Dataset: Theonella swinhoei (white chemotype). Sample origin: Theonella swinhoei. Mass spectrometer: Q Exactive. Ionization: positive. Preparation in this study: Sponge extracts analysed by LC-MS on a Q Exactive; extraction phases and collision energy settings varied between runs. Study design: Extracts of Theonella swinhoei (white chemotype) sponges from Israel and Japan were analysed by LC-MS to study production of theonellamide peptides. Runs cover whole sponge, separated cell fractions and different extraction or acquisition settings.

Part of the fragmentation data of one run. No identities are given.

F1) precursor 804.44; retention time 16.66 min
{167.071, 40}
{169.101, 27}
{171.117, 26}
{173.060, 85}
{174.063, 16}
{175.076, 59}
{177.113, 44}
{179.107, 30}
{185.096, 20}
{195.081, 22}
{197.097, 32}
{197.118, 32}
{215.107, 25}
{219.102, 30}
{225.112, 17}
{239.128, 36}
{241.087, 23}
{241.143, 43}
{243.102, 100}
{285.112, 38}
{287.127, 34}
{367.212, 33}

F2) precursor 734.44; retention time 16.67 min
{153.091, 9}
{167.071, 16}
{169.101, 10}
{173.060, 33}
{175.076, 14}
{177.112, 16}
{179.107, 11}
{195.081, 6}
{195.102, 6}
{197.117, 11}
{211.148, 7}
{217.086, 8}
{239.128, 15}
{241.142, 12}
{249.185, 14}
{259.170, 12}
{277.180, 29}
{295.192, 12}
{305.176, 12}
{323.186, 20}
{367.211, 100}
{368.215, 23}

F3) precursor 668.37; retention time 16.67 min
{151.112, 20}
{159.044, 69}
{167.070, 38}
{169.101, 23}
{173.060, 85}
{175.076, 39}
{177.112, 40}
{179.107, 30}
{195.080, 18}
{197.117, 26}
{239.127, 32}
{241.143, 26}
{251.107, 100}
{252.111, 24}
{255.138, 28}
{279.101, 46}
{293.139, 19}
{323.126, 20}
{323.164, 25}
{359.028, 23}
{395.182, 20}
{413.195, 26}

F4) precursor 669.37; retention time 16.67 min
{151.112, 23}
{153.091, 25}
{159.044, 27}
{167.070, 59}
{169.101, 30}
{173.060, 100}
{175.076, 54}
{177.112, 51}
{179.107, 32}
{195.081, 25}
{197.117, 34}
{211.148, 27}
{219.101, 22}
{239.127, 48}
{241.086, 25}
{241.142, 34}
{251.109, 25}
{255.139, 29}
{293.139, 24}
{323.163, 32}
{359.029, 30}
{413.195, 37}

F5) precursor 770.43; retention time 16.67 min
{167.071, 32}
{169.101, 17}
{173.060, 100}
{174.063, 14}
{175.076, 29}
{177.112, 34}
{179.107, 21}
{195.081, 15}
{197.097, 12}
{197.117, 19}
{213.091, 12}
{217.086, 15}
{219.102, 15}
{225.110, 20}
{239.128, 29}
{241.086, 15}
{241.142, 20}
{255.138, 40}
{285.112, 18}
{301.145, 18}
{345.169, 16}
{367.213, 12}

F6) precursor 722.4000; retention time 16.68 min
{105.034, 22}
{106.052, 2}
{113.060, 100}
{114.063, 7}
{121.101, 2}
{123.117, 2}
{133.086, 27}
{149.060, 3}
{151.112, 3}
{153.091, 3}
{167.071, 6}
{169.101, 3}
{173.060, 17}
{175.076, 6}
{177.112, 5}
{179.107, 4}
{195.081, 2}
{197.117, 3}
{225.110, 2}
{239.128, 4}
{241.142, 3}

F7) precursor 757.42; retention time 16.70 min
{167.071, 16}
{169.101, 12}
{173.060, 100}
{174.063, 20}
{175.076, 21}
{177.112, 16}
{179.107, 16}
{185.096, 9}
{195.081, 8}
{197.117, 21}
{209.132, 7}
{211.148, 13}
{217.086, 17}
{219.102, 11}
{239.128, 23}
{241.087, 9}
{241.143, 36}
{255.138, 22}
{285.112, 13}
{301.144, 11}
{345.170, 7}
{413.195, 9}

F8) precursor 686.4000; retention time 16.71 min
{149.060, 19}
{151.112, 26}
{153.091, 21}
{167.070, 45}
{169.101, 26}
{173.060, 100}
{175.076, 51}
{177.112, 42}
{179.107, 33}
{197.117, 36}
{211.148, 24}
{217.086, 22}
{227.201, 43}
{239.128, 43}
{241.143, 29}
{285.112, 20}
{359.029, 29}
{367.213, 20}
{448.363, 24}
{492.390, 23}
{668.494, 47}
{669.498, 20}

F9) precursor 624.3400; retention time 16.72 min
{133.086, 100}
{149.060, 14}
{151.112, 15}
{159.044, 51}
{167.070, 29}
{169.101, 21}
{173.060, 53}
{175.076, 26}
{177.112, 26}
{179.107, 18}
{195.080, 15}
{197.117, 20}
{211.148, 18}
{239.127, 25}
{241.142, 18}
{251.107, 70}
{252.110, 18}
{255.138, 20}
{279.101, 30}
{323.127, 14}
{323.164, 14}
{413.196, 21}

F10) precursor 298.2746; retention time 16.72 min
{55.055, 23}
{57.071, 64}
{67.055, 34}
{69.071, 74}
{71.086, 51}
{81.071, 71}
{83.086, 70}
{85.102, 30}
{89.060, 100}
{93.070, 20}
{95.086, 82}
{97.102, 59}
{107.086, 26}
{109.102, 54}
{111.117, 21}
{121.101, 27}
{123.117, 32}
{133.086, 38}
{133.101, 19}
{135.117, 23}
{149.133, 17}
{283.030, 46}

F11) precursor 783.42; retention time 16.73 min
{113.060, 100}
{114.063, 7}
{133.086, 30}
{149.060, 4}
{149.096, 3}
{151.076, 3}
{151.112, 5}
{153.091, 4}
{167.071, 6}
{169.101, 4}
{173.060, 32}
{174.063, 4}
{175.076, 7}
{177.112, 7}
{179.107, 7}
{195.081, 3}
{197.118, 7}
{217.086, 7}
{239.128, 8}
{241.143, 11}
{255.139, 3}
{285.112, 3}

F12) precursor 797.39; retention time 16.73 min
{165.091, 100}
{167.070, 26}
{169.026, 21}
{173.060, 84}
{175.076, 23}
{177.091, 16}
{177.112, 26}
{181.086, 16}
{195.102, 15}
{209.117, 23}
{217.086, 30}
{239.127, 68}
{241.143, 19}
{518.305, 19}
{535.321, 19}
{536.317, 17}
{608.328, 16}
{609.332, 24}
{733.422, 23}
{762.428, 35}
{763.432, 91}
{764.433, 38}

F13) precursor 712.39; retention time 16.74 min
{149.060, 12}
{151.112, 13}
{153.091, 12}
{167.071, 25}
{169.101, 18}
{173.060, 100}
{174.063, 13}
{175.076, 29}
{177.112, 21}
{179.107, 20}
{195.081, 12}
{197.117, 24}
{211.148, 18}
{217.086, 18}
{219.101, 12}
{239.128, 33}
{241.087, 10}
{241.143, 28}
{255.138, 29}
{285.112, 15}
{301.144, 13}
{413.195, 13}

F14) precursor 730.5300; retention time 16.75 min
{153.091, 25}
{167.071, 49}
{169.101, 26}
{173.060, 94}
{175.076, 49}
{177.112, 45}
{179.107, 28}
{195.081, 20}
{197.117, 29}
{219.101, 21}
{239.128, 39}
{241.142, 27}
{285.111, 21}
{448.363, 21}
{492.390, 35}
{536.416, 33}
{580.442, 30}
{624.468, 25}
{668.495, 22}
{712.521, 59}
{713.524, 25}
{730.531, 100}

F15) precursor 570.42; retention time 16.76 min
{133.086, 41}
{149.060, 4}
{151.112, 6}
{153.091, 4}
{167.071, 13}
{169.101, 5}
{173.060, 16}
{175.076, 9}
{177.113, 11}
{179.107, 8}
{185.096, 5}
{195.081, 4}
{197.096, 4}
{197.117, 8}
{225.111, 4}
{227.200, 100}
{228.204, 16}
{239.128, 6}
{241.086, 4}
{241.143, 6}
{243.102, 5}
{285.112, 5}

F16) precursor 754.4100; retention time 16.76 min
{165.091, 27}
{167.070, 9}
{169.026, 5}
{169.101, 6}
{173.060, 100}
{174.063, 7}
{175.076, 9}
{177.091, 5}
{177.112, 13}
{179.107, 11}
{195.102, 5}
{197.117, 12}
{209.116, 5}
{211.149, 8}
{213.091, 5}
{217.086, 21}
{219.101, 5}
{239.127, 26}
{241.143, 18}
{255.138, 16}
{301.144, 7}
{413.194, 5}

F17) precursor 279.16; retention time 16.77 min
{90.948, 3}
{95.086, 2}
{113.060, 3}
{116.964, 2}
{118.943, 17}
{136.953, 16}
{149.023, 53}
{150.027, 5}
{158.994, 2}
{160.989, 49}
{161.992, 3}
{177.005, 5}
{179.000, 100}
{180.003, 6}
{197.011, 3}

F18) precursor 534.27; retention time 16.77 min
{113.060, 100}
{114.063, 7}
{133.086, 29}
{151.112, 5}
{159.044, 21}
{167.056, 6}
{167.070, 9}
{173.060, 13}
{175.076, 7}
{177.112, 7}
{179.107, 7}
{185.096, 5}
{197.117, 6}
{243.102, 6}
{251.107, 33}
{252.110, 6}
{279.102, 15}
{285.112, 6}
{299.062, 27}
{323.128, 5}
{341.176, 4}
{344.977, 6}

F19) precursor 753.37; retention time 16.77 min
{165.091, 81}
{166.094, 12}
{167.071, 19}
{169.026, 15}
{169.101, 11}
{173.060, 100}
{174.063, 11}
{175.076, 17}
{177.091, 10}
{177.112, 24}
{179.107, 12}
{195.081, 9}
{195.102, 11}
{197.117, 11}
{209.117, 18}
{217.086, 25}
{225.112, 8}
{239.127, 47}
{241.142, 14}
{255.138, 10}
{285.111, 9}
{367.214, 10}

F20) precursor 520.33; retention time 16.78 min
{113.060, 100}
{114.063, 6}
{133.086, 43}
{149.045, 8}
{151.112, 6}
{167.055, 16}
{167.070, 11}
{169.101, 5}
{173.060, 17}
{175.076, 10}
{177.113, 10}
{179.107, 7}
{197.117, 8}
{239.127, 10}
{241.143, 7}
{243.101, 6}
{285.112, 8}
{299.061, 55}
{300.062, 15}
{301.059, 10}
{344.976, 14}
{359.028, 5}

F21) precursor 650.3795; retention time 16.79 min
{105.034, 27}
{106.052, 3}
{109.065, 3}
{113.060, 100}
{114.063, 6}
{121.101, 3}
{123.117, 3}
{133.086, 29}
{149.060, 3}
{151.112, 4}
{153.091, 3}
{167.070, 6}
{169.101, 3}
{173.060, 18}
{175.075, 8}
{177.091, 3}
{177.112, 5}
{179.107, 5}
{197.117, 5}
{219.101, 3}
{239.127, 5}
{241.143, 4}

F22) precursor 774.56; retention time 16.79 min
{167.071, 42}
{169.101, 25}
{173.060, 89}
{175.075, 38}
{177.112, 51}
{179.107, 30}
{195.081, 22}
{197.117, 27}
{217.086, 19}
{219.101, 19}
{239.128, 33}
{241.143, 27}
{285.111, 20}
{492.390, 26}
{536.416, 35}
{580.442, 39}
{624.469, 37}
{668.495, 29}
{712.520, 23}
{756.547, 50}
{757.550, 23}
{774.558, 100}

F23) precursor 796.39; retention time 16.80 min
{165.091, 41}
{167.071, 12}
{173.060, 27}
{177.112, 12}
{181.086, 13}
{209.116, 9}
{239.127, 13}
{485.277, 13}
{517.302, 29}
{518.306, 10}
{534.329, 17}
{535.315, 28}
{536.316, 11}
{565.324, 8}
{608.328, 36}
{609.333, 16}
{714.407, 9}
{732.417, 24}
{733.422, 15}
{762.428, 100}
{763.431, 59}
{764.435, 20}

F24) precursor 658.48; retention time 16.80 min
{149.060, 6}
{151.112, 7}
{153.091, 6}
{167.071, 14}
{169.101, 6}
{173.060, 27}
{175.076, 14}
{177.112, 11}
{179.107, 9}
{195.081, 5}
{197.097, 4}
{197.117, 9}
{217.086, 4}
{219.101, 5}
{225.112, 5}
{227.201, 100}
{228.204, 17}
{239.128, 10}
{241.142, 8}
{285.112, 6}
{367.213, 5}
{658.473, 5}

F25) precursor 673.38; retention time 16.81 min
{149.060, 18}
{151.112, 21}
{153.091, 18}
{167.071, 36}
{169.101, 23}
{173.060, 100}
{175.076, 52}
{177.112, 35}
{179.107, 29}
{195.081, 19}
{197.117, 31}
{219.101, 18}
{227.201, 19}
{239.128, 37}
{241.142, 32}
{243.101, 21}
{249.185, 19}
{259.170, 22}
{277.181, 35}
{285.112, 20}
{367.212, 94}
{368.215, 21}

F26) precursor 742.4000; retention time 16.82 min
{153.091, 23}
{167.071, 41}
{169.101, 26}
{171.117, 15}
{173.060, 100}
{174.063, 21}
{175.076, 99}
{177.112, 45}
{179.107, 32}
{185.096, 16}
{195.081, 20}
{197.097, 22}
{197.117, 31}
{215.107, 16}
{217.086, 18}
{219.102, 46}
{225.111, 43}
{239.128, 35}
{241.143, 38}
{243.101, 22}
{285.112, 21}
{287.128, 13}

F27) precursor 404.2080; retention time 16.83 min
{57.034, 2}
{59.050, 2}
{69.034, 16}
{81.034, 3}
{83.050, 5}
{85.029, 4}
{87.045, 3}
{89.060, 5}
{93.070, 7}
{105.034, 5}
{105.070, 100}
{106.074, 9}
{111.044, 6}
{113.060, 7}
{119.049, 3}
{121.065, 55}
{122.068, 5}
{129.055, 8}
{147.065, 6}
{149.023, 3}

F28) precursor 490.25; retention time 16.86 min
{103.076, 3}
{105.034, 35}
{113.060, 100}
{114.063, 7}
{121.065, 3}
{133.086, 23}
{151.112, 4}
{159.044, 16}
{167.071, 4}
{169.101, 4}
{173.060, 10}
{175.076, 6}
{177.113, 5}
{179.107, 4}
{197.118, 4}
{239.128, 3}
{243.101, 6}
{251.107, 22}
{252.110, 5}
{277.180, 4}
{279.101, 9}
{367.212, 4}

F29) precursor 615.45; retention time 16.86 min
{133.086, 34}
{149.060, 3}
{151.112, 4}
{153.091, 4}
{167.071, 10}
{169.101, 4}
{173.060, 16}
{175.076, 8}
{177.113, 9}
{179.107, 6}
{185.096, 3}
{195.081, 3}
{197.097, 3}
{197.117, 5}
{219.101, 3}
{225.112, 3}
{227.201, 100}
{228.204, 17}
{239.128, 7}
{241.142, 4}
{285.112, 3}
{367.213, 3}

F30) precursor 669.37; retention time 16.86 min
{149.060, 20}
{151.112, 21}
{153.091, 20}
{167.070, 43}
{169.101, 28}
{173.060, 100}
{175.076, 46}
{177.112, 37}
{179.107, 30}
{185.096, 16}
{195.081, 19}
{197.117, 34}
{211.148, 24}
{217.086, 17}
{219.101, 17}
{239.128, 40}
{241.086, 19}
{241.143, 35}
{255.138, 30}
{285.112, 24}
{359.029, 24}
{413.195, 35}

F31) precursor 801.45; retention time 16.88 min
{167.070, 28}
{169.101, 26}
{173.060, 100}
{175.076, 43}
{177.112, 34}
{179.107, 39}
{195.081, 14}
{197.117, 51}
{209.132, 18}
{211.148, 29}
{217.086, 38}
{219.101, 24}
{237.128, 18}
{239.128, 38}
{241.143, 81}
{242.147, 14}
{255.138, 52}
{285.112, 21}
{295.169, 16}
{301.144, 24}
{345.169, 22}
{413.195, 37}

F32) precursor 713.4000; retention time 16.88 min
{149.060, 8}
{151.112, 10}
{153.091, 7}
{167.071, 18}
{169.101, 10}
{173.060, 100}
{174.063, 17}
{175.076, 20}
{177.112, 15}
{179.107, 15}
{185.096, 8}
{197.117, 19}
{211.148, 12}
{213.091, 6}
{217.086, 17}
{219.101, 9}
{239.128, 20}
{241.143, 30}
{255.138, 15}
{285.112, 8}
{301.144, 8}
{413.194, 9}

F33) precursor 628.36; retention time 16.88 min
{133.086, 100}
{149.060, 14}
{151.112, 16}
{153.091, 14}
{167.071, 35}
{169.101, 17}
{173.060, 88}
{175.076, 38}
{177.112, 27}
{179.107, 22}
{195.080, 15}
{197.117, 24}
{217.086, 13}
{227.201, 19}
{239.127, 29}
{241.142, 21}
{249.185, 28}
{259.169, 18}
{277.180, 35}
{285.112, 18}
{367.211, 73}
{368.215, 15}

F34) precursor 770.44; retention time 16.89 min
{113.060, 100}
{114.063, 7}
{121.101, 3}
{133.086, 30}
{149.060, 4}
{149.096, 3}
{151.112, 3}
{153.091, 5}
{167.071, 6}
{169.101, 4}
{173.060, 21}
{175.076, 7}
{177.112, 6}
{179.107, 4}
{195.081, 3}
{197.117, 4}
{217.086, 3}
{219.101, 4}
{225.110, 3}
{239.128, 4}
{241.142, 3}
{427.211, 3}

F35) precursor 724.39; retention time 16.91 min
{151.076, 9}
{151.112, 10}
{153.091, 15}
{167.071, 26}
{169.101, 13}
{173.060, 100}
{174.063, 12}
{175.076, 31}
{177.112, 25}
{179.107, 15}
{195.081, 11}
{197.097, 9}
{197.117, 16}
{217.086, 13}
{219.102, 18}
{225.111, 24}
{239.128, 19}
{241.143, 13}
{247.112, 9}
{255.138, 15}
{285.112, 13}
{367.214, 9}

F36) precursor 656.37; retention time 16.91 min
{149.060, 6}
{149.096, 4}
{151.112, 7}
{153.091, 7}
{167.071, 17}
{169.101, 8}
{173.060, 27}
{175.076, 24}
{177.112, 14}
{179.107, 10}
{185.096, 5}
{195.081, 7}
{197.096, 7}
{197.117, 10}
{217.086, 5}
{219.102, 10}
{225.112, 6}
{227.201, 100}
{239.128, 11}
{241.142, 8}
{285.111, 6}
{367.214, 5}

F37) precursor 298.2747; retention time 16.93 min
{55.055, 25}
{57.071, 59}
{67.055, 38}
{69.071, 82}
{71.086, 51}
{81.071, 84}
{83.086, 82}
{85.102, 30}
{89.060, 100}
{93.070, 22}
{95.086, 93}
{97.102, 68}
{107.086, 26}
{109.102, 61}
{111.117, 27}
{121.101, 31}
{123.117, 31}
{133.086, 41}
{133.101, 21}
{135.117, 27}
{230.868, 20}
{283.030, 39}

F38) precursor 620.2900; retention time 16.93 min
{133.086, 100}
{149.060, 13}
{151.112, 17}
{165.091, 23}
{167.071, 28}
{169.101, 16}
{173.060, 78}
{175.076, 40}
{177.113, 27}
{179.107, 19}
{185.096, 10}
{195.080, 12}
{197.096, 11}
{197.117, 19}
{209.116, 12}
{217.086, 11}
{219.101, 11}
{239.127, 25}
{241.143, 17}
{285.111, 14}
{367.212, 11}
{427.209, 11}

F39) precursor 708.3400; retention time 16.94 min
{147.080, 16}
{149.060, 12}
{149.096, 13}
{153.091, 12}
{165.091, 100}
{166.094, 11}
{167.071, 23}
{169.026, 17}
{169.101, 14}
{173.060, 80}
{175.076, 25}
{177.113, 24}
{179.107, 14}
{195.080, 10}
{195.101, 10}
{197.117, 14}
{209.116, 21}
{217.086, 20}
{239.127, 40}
{241.143, 15}
{285.112, 12}
{367.215, 10}

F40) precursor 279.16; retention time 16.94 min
{90.948, 3}
{113.060, 3}
{116.964, 2}
{118.943, 17}
{136.953, 17}
{149.023, 59}
{150.027, 6}
{158.994, 3}
{160.989, 53}
{161.992, 3}
{177.005, 5}
{179.000, 100}
{180.002, 6}
{197.011, 2}
{226.893, 2}

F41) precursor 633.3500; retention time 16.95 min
{133.086, 100}
{149.060, 15}
{151.076, 10}
{151.112, 17}
{153.091, 14}
{167.070, 31}
{169.101, 18}
{173.060, 64}
{175.075, 48}
{177.091, 9}
{177.112, 24}
{179.107, 21}
{195.080, 13}
{197.096, 10}
{197.117, 22}
{215.107, 10}
{217.086, 10}
{219.101, 15}
{225.111, 10}
{239.127, 27}
{241.142, 19}
{285.112, 11}

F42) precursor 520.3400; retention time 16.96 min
{113.060, 100}
{114.063, 6}
{133.086, 45}
{149.045, 6}
{151.112, 6}
{167.056, 12}
{167.070, 9}
{169.101, 5}
{173.060, 16}
{175.075, 11}
{177.113, 11}
{179.106, 7}
{185.096, 7}
{197.118, 10}
{239.128, 6}
{241.144, 6}
{243.101, 5}
{285.112, 6}
{299.061, 37}
{300.062, 11}
{301.060, 7}
{344.976, 9}

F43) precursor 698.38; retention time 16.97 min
{149.060, 18}
{151.112, 23}
{153.091, 21}
{167.071, 40}
{169.101, 26}
{173.060, 100}
{174.063, 19}
{175.076, 93}
{177.112, 39}
{179.107, 31}
{185.096, 15}
{195.081, 19}
{197.097, 22}
{197.117, 31}
{215.107, 16}
{217.086, 19}
{219.102, 41}
{225.111, 33}
{239.128, 35}
{241.143, 40}
{243.101, 18}
{285.112, 20}

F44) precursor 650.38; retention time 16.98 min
{149.060, 14}
{149.096, 10}
{151.075, 12}
{151.112, 16}
{153.091, 12}
{167.070, 28}
{169.101, 15}
{173.060, 100}
{174.063, 11}
{175.076, 47}
{177.091, 10}
{177.112, 27}
{179.107, 20}
{195.080, 14}
{195.101, 11}
{197.117, 23}
{217.086, 16}
{219.101, 17}
{239.128, 39}
{241.143, 24}
{285.111, 15}
{367.213, 12}

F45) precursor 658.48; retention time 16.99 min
{149.060, 5}
{151.112, 6}
{153.091, 6}
{167.071, 15}
{169.101, 6}
{173.060, 27}
{175.076, 14}
{177.112, 12}
{179.107, 8}
{195.081, 5}
{197.117, 8}
{217.086, 5}
{219.102, 5}
{225.112, 5}
{227.201, 100}
{228.204, 16}
{239.128, 12}
{241.142, 6}
{285.112, 7}
{367.214, 4}
{640.464, 4}
{658.473, 7}

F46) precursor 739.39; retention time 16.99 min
{153.091, 21}
{167.071, 40}
{169.101, 21}
{173.060, 100}
{175.076, 39}
{177.112, 41}
{179.107, 34}
{185.096, 14}
{189.091, 13}
{195.081, 20}
{197.097, 15}
{197.117, 37}
{213.092, 14}
{217.086, 27}
{219.101, 19}
{225.112, 17}
{239.128, 43}
{241.143, 56}
{255.139, 19}
{285.112, 23}
{367.215, 16}
{413.194, 17}

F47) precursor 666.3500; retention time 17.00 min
{149.096, 8}
{151.112, 10}
{153.091, 8}
{165.091, 31}
{167.070, 17}
{169.101, 12}
{173.060, 100}
{174.063, 12}
{175.076, 22}
{177.112, 14}
{179.107, 12}
{195.081, 8}
{195.102, 8}
{197.117, 12}
{211.148, 8}
{217.086, 14}
{219.101, 7}
{239.127, 27}
{241.143, 13}
{255.138, 11}
{285.112, 8}
{359.028, 10}

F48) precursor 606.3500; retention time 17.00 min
{133.086, 100}
{149.060, 14}
{151.076, 12}
{151.112, 15}
{153.091, 11}
{167.070, 32}
{169.101, 14}
{173.060, 91}
{174.063, 10}
{175.076, 39}
{177.112, 24}
{179.107, 22}
{185.096, 11}
{195.081, 13}
{197.117, 22}
{217.086, 11}
{219.102, 10}
{239.127, 24}
{241.086, 11}
{241.142, 18}
{285.112, 20}
{367.214, 10}

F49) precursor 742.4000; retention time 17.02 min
{153.091, 23}
{167.071, 41}
{169.101, 31}
{173.060, 85}
{175.076, 100}
{177.112, 46}
{179.107, 31}
{185.096, 16}
{195.081, 19}
{197.097, 26}
{197.118, 31}
{211.148, 21}
{217.086, 18}
{219.102, 49}
{225.111, 37}
{239.128, 37}
{241.143, 41}
{243.101, 21}
{255.139, 16}
{285.112, 22}
{287.128, 17}
{367.213, 16}

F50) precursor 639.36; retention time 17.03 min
{133.086, 100}
{149.060, 16}
{151.112, 18}
{153.091, 16}
{167.071, 40}
{169.101, 17}
{173.060, 95}
{174.063, 15}
{175.076, 34}
{177.112, 27}
{179.107, 20}
{195.081, 14}
{197.096, 12}
{197.117, 19}
{217.086, 12}
{225.111, 14}
{227.201, 69}
{239.128, 28}
{241.142, 16}
{285.112, 18}
{383.186, 12}
{427.211, 21}

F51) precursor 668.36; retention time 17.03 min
{149.060, 8}
{151.112, 12}
{153.091, 9}
{167.070, 22}
{169.101, 12}
{173.060, 100}
{174.063, 15}
{175.076, 22}
{177.112, 16}
{179.107, 16}
{185.096, 8}
{195.081, 8}
{197.117, 20}
{211.148, 10}
{217.086, 14}
{225.112, 8}
{239.127, 27}
{241.143, 23}
{255.138, 15}
{285.112, 8}
{359.029, 15}
{413.196, 11}

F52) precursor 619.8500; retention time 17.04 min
{133.086, 97}
{149.060, 14}
{151.076, 12}
{151.112, 16}
{153.091, 14}
{165.091, 48}
{167.071, 31}
{169.101, 17}
{173.060, 100}
{175.076, 48}
{177.112, 24}
{179.107, 20}
{185.096, 11}
{195.081, 14}
{197.096, 11}
{197.117, 19}
{209.117, 14}
{217.086, 12}
{219.101, 13}
{239.128, 26}
{241.142, 14}
{285.111, 14}

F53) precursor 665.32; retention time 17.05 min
{147.080, 9}
{149.096, 9}
{151.112, 9}
{153.091, 10}
{165.091, 55}
{167.070, 19}
{169.101, 12}
{173.060, 100}
{174.063, 11}
{175.076, 27}
{177.112, 17}
{179.107, 13}
{195.081, 9}
{195.102, 9}
{197.096, 8}
{197.117, 12}
{209.116, 10}
{217.086, 14}
{239.127, 29}
{241.142, 11}
{285.111, 9}
{359.028, 14}

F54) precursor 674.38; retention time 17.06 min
{149.060, 14}
{149.096, 12}
{151.112, 16}
{153.091, 17}
{167.071, 35}
{169.101, 18}
{173.060, 86}
{175.076, 100}
{177.112, 31}
{179.107, 22}
{185.096, 13}
{195.081, 16}
{197.096, 13}
{197.117, 25}
{217.086, 16}
{219.101, 34}
{225.112, 13}
{239.128, 30}
{241.143, 24}
{243.101, 16}
{285.111, 16}
{367.213, 19}

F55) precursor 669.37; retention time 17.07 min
{151.112, 16}
{153.091, 11}
{167.070, 26}
{169.101, 14}
{173.060, 100}
{174.063, 16}
{175.076, 24}
{177.091, 9}
{177.112, 20}
{179.107, 22}
{195.081, 9}
{195.102, 9}
{197.117, 26}
{211.148, 12}
{217.086, 16}
{219.101, 9}
{239.127, 26}
{241.143, 31}
{255.138, 16}
{285.112, 11}
{359.028, 9}
{413.195, 13}

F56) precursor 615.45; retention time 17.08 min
{133.086, 31}
{149.060, 4}
{149.096, 3}
{151.076, 3}
{151.112, 4}
{153.091, 3}
{167.071, 11}
{169.101, 5}
{173.060, 25}
{174.063, 3}
{175.076, 9}
{177.113, 8}
{179.107, 5}
{195.081, 3}
{197.096, 3}
{197.117, 6}
{217.086, 3}
{227.201, 100}
{228.204, 18}
{239.128, 6}
{241.143, 4}
{285.111, 6}

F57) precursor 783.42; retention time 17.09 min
{167.071, 44}
{169.101, 27}
{173.060, 100}
{175.076, 47}
{177.112, 50}
{179.107, 31}
{185.096, 21}
{195.081, 26}
{197.097, 20}
{197.117, 32}
{213.091, 22}
{215.107, 26}
{217.086, 20}
{219.101, 25}
{225.112, 17}
{239.128, 53}
{241.143, 42}
{255.138, 30}
{285.112, 28}
{341.175, 48}
{367.215, 18}
{413.195, 28}

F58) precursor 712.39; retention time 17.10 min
{149.060, 14}
{151.112, 20}
{153.091, 14}
{167.071, 28}
{169.101, 19}
{173.060, 100}
{174.063, 13}
{175.076, 29}
{177.112, 24}
{179.107, 27}
{197.117, 33}
{209.132, 12}
{211.148, 18}
{217.086, 26}
{219.101, 12}
{239.128, 28}
{241.143, 45}
{255.138, 25}
{285.111, 12}
{295.169, 17}
{301.144, 14}
{413.195, 26}

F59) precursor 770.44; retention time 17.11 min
{167.071, 31}
{169.101, 20}
{171.117, 10}
{173.060, 100}
{174.063, 13}
{175.076, 26}
{177.112, 27}
{179.107, 19}
{185.096, 10}
{195.081, 13}
{197.097, 16}
{197.117, 17}
{215.107, 10}
{217.086, 14}
{219.101, 11}
{225.112, 12}
{239.128, 26}
{241.122, 10}
{241.142, 17}
{255.139, 11}
{285.112, 12}
{367.214, 11}

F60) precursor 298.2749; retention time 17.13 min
{55.055, 24}
{57.071, 63}
{67.055, 35}
{69.071, 81}
{71.086, 51}
{81.071, 79}
{83.086, 80}
{85.102, 28}
{89.060, 100}
{93.070, 20}
{95.086, 91}
{97.102, 71}
{107.086, 26}
{109.102, 59}
{111.117, 26}
{121.102, 34}
{123.117, 34}
{133.086, 38}
{133.101, 20}
{135.117, 26}
{230.868, 21}
{283.030, 41}
